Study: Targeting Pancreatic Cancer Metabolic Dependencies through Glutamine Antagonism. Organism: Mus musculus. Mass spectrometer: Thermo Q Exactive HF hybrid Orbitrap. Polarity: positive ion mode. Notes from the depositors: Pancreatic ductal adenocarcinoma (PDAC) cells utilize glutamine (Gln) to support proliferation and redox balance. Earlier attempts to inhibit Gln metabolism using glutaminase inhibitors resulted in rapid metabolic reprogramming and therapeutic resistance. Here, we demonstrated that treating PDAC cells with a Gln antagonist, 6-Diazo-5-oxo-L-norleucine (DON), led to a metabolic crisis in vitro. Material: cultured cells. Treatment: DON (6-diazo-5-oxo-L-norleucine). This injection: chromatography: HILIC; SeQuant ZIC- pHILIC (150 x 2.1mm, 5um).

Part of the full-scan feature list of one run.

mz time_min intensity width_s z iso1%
704.556 2.48 2.2e5 52 1 46
441.354 2.48 2.0e5 37 1 36
820.618 2.48 1.5e5 23 - -
438.378 2.48 1.3e5 20 - -
729.560 2.48 1.2e5 122 - -
307.299 2.48 1.2e5 32 - -
357.299 2.48 1.2e5 40 - -
447.346 2.48 1.2e5 16 - -
740.557 2.48 1.1e5 50 - -
462.414 2.48 9.8e4 25 - -
706.592 2.48 9.5e4 36 - -
665.458 2.48 8.7e4 20 - -
297.082 2.48 8.6e4 14 - -
819.606 2.48 8.3e4 20 - -
774.541 2.48 8.2e4 20 - -
803.668 2.48 7.9e4 17 - -
121.996 2.48 7.8e4 20 - -
429.297 2.48 7.5e4 25 - -
476.106 2.48 7.3e4 14 - -
844.639 2.48 6.3e4 18 - -
794.569 2.48 5.9e4 12 - -
122.010 2.48 5.5e4 17 - -
122.004 2.50 2.2e5 17 - -
767.598 2.50 1.6e5 36 - -
675.542 2.50 1.5e5 25 - -
354.336 2.50 1.4e5 29 - -
822.633 2.50 1.3e5 36 - -
606.448 2.50 1.2e5 31 - -
424.362 2.50 1.1e5 26 - -
839.632 2.50 1.1e5 64 - -
121.935 2.50 1.1e5 29 - -
742.536 2.50 1.1e5 25 - -
798.598 2.50 1.0e5 51 - -
804.609 2.50 9.8e4 22 - -
644.580 2.50 9.3e4 48 - -
480.388 2.50 8.6e4 13 - -
796.582 2.50 8.6e4 50 - -
487.751 2.50 8.3e4 22 - -
719.541 2.54 2.7e5 45 - -
167.091 2.54 2.6e5 31 - -
